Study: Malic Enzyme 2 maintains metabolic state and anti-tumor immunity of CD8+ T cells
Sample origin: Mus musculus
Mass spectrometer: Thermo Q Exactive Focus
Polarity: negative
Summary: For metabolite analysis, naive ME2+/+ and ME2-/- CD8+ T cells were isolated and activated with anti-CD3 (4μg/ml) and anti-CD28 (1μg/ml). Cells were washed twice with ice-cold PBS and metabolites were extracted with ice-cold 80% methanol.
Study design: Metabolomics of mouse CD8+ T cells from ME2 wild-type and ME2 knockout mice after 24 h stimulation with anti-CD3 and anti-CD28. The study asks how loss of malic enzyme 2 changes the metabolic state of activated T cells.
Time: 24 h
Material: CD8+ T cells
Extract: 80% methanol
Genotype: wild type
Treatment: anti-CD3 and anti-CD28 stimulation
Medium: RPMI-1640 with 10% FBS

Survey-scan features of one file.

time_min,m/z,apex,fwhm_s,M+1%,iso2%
14.70,856.897,2.7e6,9,-,-
14.72,78.959,3.2e7,6,-,-
14.72,528.968,2.1e7,22,15,-
14.72,550.950,1.4e7,21,11,-
14.72,610.971,1.1e7,25,13,-
14.74,142.021,3.2e7,12,-,-
14.74,385.938,3.8e6,6,-,-
14.74,467.942,3.2e6,6,-,-
14.74,549.945,2.5e6,6,-,-
14.76,326.000,1.4e7,7,-,-
14.76,140.012,1.4e7,5,-,-
14.76,222.015,1.2e7,7,-,-
14.76,408.004,8.9e6,8,-,-
14.76,304.019,5.6e6,7,-,-
14.76,591.952,3.2e6,13,-,-
14.76,243.997,3.1e6,7,-,-
14.78,127.001,3.7e7,14,-,-
14.78,632.953,1.5e7,22,-,-
14.78,490.007,6.0e6,8,13,-
14.78,878.963,4.4e6,21,24,-
14.78,692.975,4.2e6,24,-,-
14.78,572.010,3.7e6,9,-,-
14.78,673.954,3.2e6,17,-,-
14.78,654.014,2.9e6,8,-,-
14.80,714.956,1.2e7,23,17,6
14.80,99.006,6.9e6,14,-,-
14.81,644.975,3.7e6,24,42,-
14.83,796.960,7.0e6,24,-,-
14.83,960.966,2.8e6,24,-,-
14.85,141.016,2.1e7,11,-,-
14.87,99.006,7.5e6,13,-,-
14.89,140.994,2.8e6,11,-,-
14.91,685.977,4.2e6,24,-,-
14.91,808.982,3.0e6,26,28,-
14.91,527.972,2.7e6,9,-,-
14.93,141.017,8.6e8,13,-,-
14.93,455.015,1.3e7,41,-,-
14.93,767.980,3.8e6,24,-,-
14.93,549.954,2.5e6,11,-,-
14.95,209.005,5.6e6,45,-,-
14.95,726.978,3.7e6,21,-,-
14.95,849.983,2.6e6,23,63,-
14.95,560.979,2.6e6,42,-,-
14.97,779.962,2.5e6,18,-,-
14.99,291.008,1.3e7,43,-,-
14.99,603.974,3.1e6,22,-,-
14.99,140.994,2.6e6,11,-,-
15.00,709.980,3.3e6,34,-,-
15.00,865.030,2.9e6,34,26,-
15.02,537.018,1.1e7,39,-,-
15.02,698.501,2.6e6,26,-,-
15.04,387.027,2.8e8,39,-,-
15.04,551.034,1.4e8,34,-,-
15.04,306.027,2.4e7,40,18,2
15.04,509.023,1.7e7,41,-,-
15.04,716.043,1.6e7,32,-,-
15.04,373.011,1.6e7,43,-,-
15.04,701.024,7.6e6,35,-,-
15.04,389.031,6.1e6,38,16,-
15.04,471.035,5.6e6,38,16,-
15.04,809.024,5.6e6,28,60,-
15.04,727.021,4.1e6,25,-,-
15.04,141.041,2.9e6,7,-,-
15.06,920.047,3.4e6,26,75,-
15.06,932.530,3.1e6,22,-,-
15.06,140.993,2.7e6,9,-,-
15.08,142.020,4.3e7,26,-,-
15.08,755.997,2.8e6,33,-,-
15.10,469.031,1.9e8,38,-,-
15.10,634.040,2.1e7,34,-,-
15.10,891.027,4.9e6,28,-,-
15.10,223.023,2.6e6,32,-,-
15.10,387.041,2.4e6,22,-,-
15.12,783.027,4.5e6,34,26,37
15.12,796.998,2.6e6,18,-,-
15.12,891.528,2.6e6,25,-,-
15.12,821.506,2.5e6,25,-,-
15.14,141.040,3.1e6,8,-,-
15.14,686.019,2.8e6,19,-,-
15.14,642.982,2.8e6,41,-,-
15.16,127.002,3.2e7,8,-,-
15.16,143.021,8.6e6,38,-,-
15.16,141.021,7.6e6,15,-,-
15.16,768.022,5.1e6,27,-,-
15.16,717.045,4.7e6,31,-,-
15.18,223.020,1.2e8,41,7,2
15.18,656.998,2.9e7,38,-,-
15.18,619.021,9.1e6,36,-,-
15.18,862.006,5.1e6,25,-,-
15.18,944.009,3.6e6,25,-,-
15.18,780.504,2.8e6,26,48,-
15.19,305.024,2.5e8,40,-,-
15.19,388.030,3.1e7,39,-,-
15.19,263.013,1.2e7,46,-,-
15.19,850.025,5.9e6,25,52,-
15.19,740.005,5.5e6,33,-,-
15.19,750.982,4.1e6,24,17,-
15.19,724.985,2.7e6,36,-,-
15.21,141.017,9.6e8,13,-,-
15.21,668.978,3.3e6,16,-,-
15.21,627.977,2.6e6,16,-,-
15.23,127.001,3.1e7,14,-,-
15.23,821.004,2.1e7,34,-,-
15.23,780.003,7.4e6,28,-,-
15.23,844.965,3.6e6,36,-,-
15.23,714.999,2.4e6,33,-,-
15.25,932.028,4.2e6,28,31,-
15.25,832.985,2.6e6,31,-,-
15.25,838.000,2.6e6,32,17,-
15.27,141.017,9.1e8,5,-,-
15.27,658.001,4.6e6,38,-,-
15.27,838.044,3.1e6,25,56,-
15.29,552.037,2.5e7,34,24,4
15.29,615.996,4.4e6,27,-,-
15.29,79.449,3.4e6,31,-,-
15.29,903.509,2.4e6,22,170,-
15.31,633.037,1.0e8,33,-,-
15.31,715.040,7.7e7,32,-,-
15.31,797.043,4.0e7,32,23,7
15.31,470.034,2.6e7,38,-,-
15.31,879.046,2.3e7,31,30,-
15.31,961.049,1.1e7,30,-,-
15.31,985.011,5.1e6,27,-,-
15.31,70.338,4.6e6,33,-,-
15.31,575.998,4.4e6,39,22,-
15.33,141.017,9.0e8,5,4,1
15.33,739.001,2.7e7,35,-,-
15.33,903.007,1.7e7,31,24,-
15.33,635.041,5.0e6,33,22,-
15.33,822.008,4.9e6,34,-,-
15.33,862.507,3.3e6,5,-,-
15.33,739.503,2.8e6,30,-,-
15.35,697.999,7.2e6,32,17,-
15.35,926.969,4.0e6,34,-,-
15.36,574.995,2.8e7,38,-,-
15.36,427.020,2.2e7,42,13,3
15.36,492.991,1.8e7,41,-,-
15.36,591.026,6.2e6,39,-,-
15.36,141.021,6.2e6,11,-,-
15.36,696.990,3.7e6,39,-,-
15.36,791.983,3.1e6,34,-,-
15.36,141.041,3.0e6,7,-,-
15.36,778.993,2.9e6,35,-,-
15.38,345.016,2.9e7,45,10,3
15.38,410.988,2.0e7,42,10,-
15.38,181.010,6.3e6,48,-,-
15.38,614.987,5.4e6,36,-,-
15.38,532.984,4.4e6,10,-,-
15.38,762.962,2.8e6,34,24,-
15.38,680.959,2.5e6,6,-,-
15.40,246.982,1.1e7,7,5,-
15.40,328.985,1.1e7,37,8,-
15.40,99.007,9.2e6,25,-,-
15.40,450.981,3.7e6,6,8,-
15.40,368.978,3.4e6,6,10,-
15.40,221.031,2.8e6,5,-,-
15.42,286.974,2.9e6,8,-,-
15.44,94.981,6.4e6,5,-,-
15.49,78.959,5.1e6,15,-,-
15.53,99.007,3.2e6,12,-,-
15.54,114.937,2.5e6,17,-,-
15.60,217.004,1.2e7,22,-,-
15.71,78.959,4.2e6,19,-,-
15.73,94.981,6.2e6,6,-,-
15.74,141.017,3.4e7,10,-,-
15.76,96.970,9.7e6,16,-,-
15.80,94.981,6.5e6,9,-,-
15.82,174.993,2.4e6,8,-,-
15.90,119.017,2.7e6,6,-,-
15.93,141.017,2.6e7,8,-,-
15.93,94.981,6.6e6,22,-,-
15.99,217.004,1.4e7,12,-,-
15.99,78.959,3.4e6,7,-,-
16.00,106.041,2.8e6,3,-,-
16.02,96.970,8.1e6,5,-,-
16.05,96.970,8.4e6,16,-,-
16.16,174.993,3.0e6,21,-,-
16.17,217.004,1.5e7,11,-,-
16.19,141.017,2.0e7,6,-,-
16.25,94.981,5.5e6,3,-,-
16.29,94.981,5.6e6,4,-,-
16.34,119.017,2.8e6,15,-,-
16.35,96.970,7.9e6,13,-,-
16.35,94.981,6.1e6,3,-,-
16.35,78.959,3.1e6,5,-,-
16.43,217.004,1.7e7,17,-,-
16.51,94.981,5.5e6,3,-,-
16.57,119.017,2.7e6,14,-,-
16.58,141.017,1.6e7,9,-,-
16.58,96.970,7.3e6,7,-,-
16.58,78.959,3.2e6,16,-,-
16.60,217.004,1.8e7,8,-,-
16.61,174.993,3.3e6,14,7,-
16.63,96.970,7.2e6,4,-,-
16.64,94.981,6.1e6,16,-,-
16.66,217.003,1.8e7,5,-,-
16.66,96.970,6.8e6,5,-,-
16.72,141.017,1.5e7,4,-,-
16.72,96.970,7.0e6,17,-,-
16.83,217.003,1.7e7,5,-,-
16.89,174.993,3.0e6,4,-,-
16.93,89.025,3.9e6,4,5,-
16.95,78.959,2.6e6,7,-,-
16.96,89.025,4.5e6,7,4,-
16.96,131.083,4.0e6,4,6,-
16.99,217.003,1.7e7,10,-,-
16.99,141.017,1.5e7,6,-,-
16.99,94.981,6.7e6,8,-,-
16.99,131.083,4.5e6,3,6,-
16.99,174.993,3.0e6,8,-,-
17.01,96.970,6.3e6,5,-,-
17.04,131.083,3.9e6,5,-,-
17.05,94.981,6.4e6,7,-,-
17.05,96.970,5.7e6,5,-,-
17.07,217.004,1.7e7,9,-,-
17.07,174.993,3.0e6,7,-,-
17.10,89.025,4.1e6,5,-,-
17.11,119.017,3.2e6,17,-,-
17.11,78.959,2.5e6,6,-,-
17.17,89.025,4.5e6,18,-,-
17.23,141.017,1.3e7,8,-,-
17.23,96.970,5.2e6,5,-,-
17.25,119.017,3.1e6,5,-,-
17.30,96.970,5.0e6,5,-,-
17.31,217.004,1.6e7,11,-,-
17.37,94.981,7.5e6,10,-,-
17.40,94.981,6.9e6,5,-,-
17.40,119.017,3.2e6,11,-,-
17.43,89.025,4.1e6,5,-,-
17.46,89.025,4.5e6,5,-,-
17.48,94.981,7.6e6,12,-,-
17.52,174.993,2.8e6,36,-,-
17.54,141.017,1.2e7,14,-,-
17.54,96.970,4.5e6,9,-,-
17.54,119.017,3.4e6,12,-,-
17.57,217.004,1.5e7,13,-,-
17.60,131.083,3.1e6,15,6,-
17.62,173.105,1.0e7,14,7,1
17.65,96.970,4.2e6,8,-,-
17.66,217.004,1.6e7,7,-,-
17.66,89.025,4.3e6,4,-,-
17.68,94.981,7.5e6,6,-,-
17.71,89.025,4.5e6,13,-,-
17.74,96.970,4.2e6,15,-,-
17.81,94.981,7.7e6,9,-,-
17.86,141.017,1.1e7,6,-,-
17.90,141.017,1.2e7,8,-,-
17.90,94.981,7.9e6,10,-,-
17.90,89.025,4.1e6,5,-,-
17.90,119.017,3.7e6,19,-,-
18.03,172.958,2.6e6,84,-,-
18.09,217.004,1.6e7,28,-,-
18.09,89.025,4.2e6,10,-,-
18.09,119.017,3.5e6,14,-,-
18.16,89.025,3.7e6,6,-,-
18.19,94.981,7.0e6,5,-,-
18.19,89.025,4.4e6,12,-,-
18.24,96.970,3.6e6,9,-,-
18.24,119.017,3.3e6,24,-,-
18.25,217.004,1.5e7,5,-,-
18.30,89.025,3.9e6,5,-,-
18.33,217.004,1.5e7,7,-,-
18.33,96.970,3.5e6,8,-,-
18.36,94.981,7.2e6,10,-,-
18.38,141.017,9.9e6,10,-,-
18.42,94.981,6.5e6,3,-,-
18.44,141.017,8.7e6,4,-,-
18.45,94.981,6.0e6,4,-,-
18.48,141.017,9.5e6,5,-,-
18.48,94.981,7.1e6,9,-,-
18.50,96.970,3.3e6,7,-,-
18.53,217.004,1.6e7,12,-,-
18.59,89.025,4.3e6,16,-,-
18.62,94.981,7.2e6,9,-,-
18.62,96.970,3.3e6,34,-,-
18.63,141.017,9.3e6,8,-,-
18.68,217.003,1.5e7,6,-,-
18.68,94.981,7.0e6,3,-,-
18.70,89.025,4.3e6,10,-,-
18.74,217.003,1.5e7,6,-,-
18.74,119.017,3.2e6,6,-,-
18.83,94.981,6.9e6,5,-,-
18.85,89.025,4.4e6,6,-,-
18.89,217.004,1.6e7,6,-,-
18.96,119.017,3.1e6,22,-,-
18.97,217.004,1.5e7,9,-,-
18.97,94.981,7.3e6,5,-,-
18.97,94.981,7.2e6,14,-,-
18.99,89.025,4.6e6,9,-,-
19.02,94.981,7.1e6,5,-,-
19.08,89.025,4.4e6,5,-,-
19.14,94.981,7.2e6,13,-,-
19.15,217.004,1.5e7,10,-,-
19.18,119.017,3.2e6,6,-,-
19.26,217.004,1.5e7,5,-,-
19.38,141.017,7.9e6,16,-,-
19.41,89.025,4.6e6,24,-,-
19.56,94.981,6.5e6,5,-,-
19.62,217.004,1.5e7,19,-,-
19.64,94.981,7.4e6,7,-,-
19.64,96.970,3.0e6,28,-,-
19.66,89.025,5.0e6,15,-,-
19.76,217.003,1.4e7,4,-,-
19.82,89.025,5.1e6,16,-,-
19.84,94.981,7.1e6,17,-,-
19.94,217.003,1.4e7,10,-,-
20.02,141.017,7.5e6,7,-,-
20.10,217.004,1.3e7,12,-,-
20.10,141.017,6.4e6,5,-,-
20.13,141.017,7.2e6,13,-,-
20.13,89.025,4.8e6,9,-,-
20.16,94.981,6.8e6,7,-,-
20.23,94.981,5.8e6,6,-,-
20.28,217.004,1.4e7,7,-,-
20.31,94.981,6.9e6,5,-,-
20.31,141.017,6.8e6,22,-,-
20.31,201.026,6.5e6,259,13,-
20.39,89.025,4.9e6,4,-,-
20.40,94.981,6.6e6,4,-,-
20.42,217.004,1.3e7,6,-,-
20.42,94.981,7.0e6,7,-,-
20.49,94.981,6.6e6,5,-,-
20.49,89.025,5.0e6,8,-,-
20.57,89.025,5.3e6,5,-,-
20.61,94.981,6.6e6,5,-,-
20.64,119.017,2.5e6,27,-,-
20.69,89.025,5.3e6,5,-,-
20.72,94.981,6.7e6,5,-,-
20.75,89.025,4.8e6,5,-,-
20.80,94.981,7.2e6,13,-,-
20.80,119.017,2.7e6,8,-,-
20.90,217.004,1.2e7,13,-,-
20.95,89.025,4.8e6,5,-,-
21.01,94.981,6.4e6,5,-,-
21.04,217.004,1.1e7,43,-,-
21.09,89.025,5.0e6,5,-,-
21.10,94.981,6.8e6,4,-,-
21.16,89.025,5.1e6,11,-,-
21.19,94.981,7.7e6,22,-,-
21.38,89.025,5.0e6,6,-,-
21.50,89.025,5.1e6,8,-,-
21.60,94.981,7.0e6,3,-,-
21.60,89.025,5.1e6,11,-,-
21.60,119.017,2.6e6,15,-,-
21.63,89.025,4.7e6,3,-,-
21.65,94.981,7.0e6,4,-,-
21.68,119.017,2.6e6,4,-,-
21.70,94.981,7.3e6,5,-,-
21.76,89.025,5.0e6,5,-,-
21.80,94.981,6.5e6,5,-,-
21.80,89.025,4.5e6,5,-,-
21.82,217.004,9.2e6,197,-,-
21.82,119.017,2.9e6,10,-,-
21.88,94.981,7.7e6,5,-,-
21.95,94.981,7.5e6,7,-,-
21.97,89.025,5.0e6,11,-,-
21.98,119.017,2.8e6,15,-,-
22.09,94.981,8.2e6,9,-,-
22.12,89.025,5.1e6,12,-,-
22.24,89.025,4.6e6,5,-,-
22.30,119.017,2.9e6,18,-,-
22.32,94.981,7.6e6,14,-,-
22.39,119.017,3.0e6,6,-,-
22.42,94.981,7.8e6,9,-,-
22.47,119.017,3.0e6,7,-,-
22.52,89.025,5.1e6,12,-,-
22.53,94.981,7.7e6,7,0,-
22.56,94.981,7.9e6,6,0,-
22.62,94.981,6.7e6,5,-,-
22.65,119.017,3.0e6,13,-,-
22.67,94.981,7.4e6,4,-,-
22.76,89.025,4.7e6,13,-,-
22.79,119.017,3.2e6,16,-,-
22.81,94.981,8.1e6,12,-,-
22.87,89.025,4.7e6,5,-,-
22.90,94.981,8.2e6,5,-,-
22.90,89.025,4.8e6,4,-,-
22.94,94.981,7.8e6,5,-,-
23.00,89.025,4.8e6,5,-,-
23.02,119.017,3.2e6,13,-,-
23.05,94.981,7.7e6,12,-,-
23.06,89.025,4.4e6,5,-,-
23.28,94.981,8.3e6,13,-,-
23.44,94.981,8.1e6,10,-,-
23.44,141.017,5.3e6,12,-,-
23.44,119.017,3.2e6,33,-,-
23.49,89.025,5.0e6,16,-,-
23.57,94.981,8.1e6,9,-,-
23.63,89.025,4.5e6,6,-,-
23.70,89.025,4.5e6,5,-,-
23.75,119.017,3.2e6,5,-,-
23.78,89.025,4.6e6,5,-,-
23.80,94.981,7.7e6,9,-,-
23.83,89.025,4.6e6,12,-,-
23.86,141.017,6.2e6,18,-,-
23.87,94.981,8.2e6,4,-,-
23.87,119.017,3.3e6,13,-,-
23.92,94.981,7.4e6,7,-,-
24.04,94.981,7.7e6,12,-,-
24.10,89.025,4.6e6,17,4,-
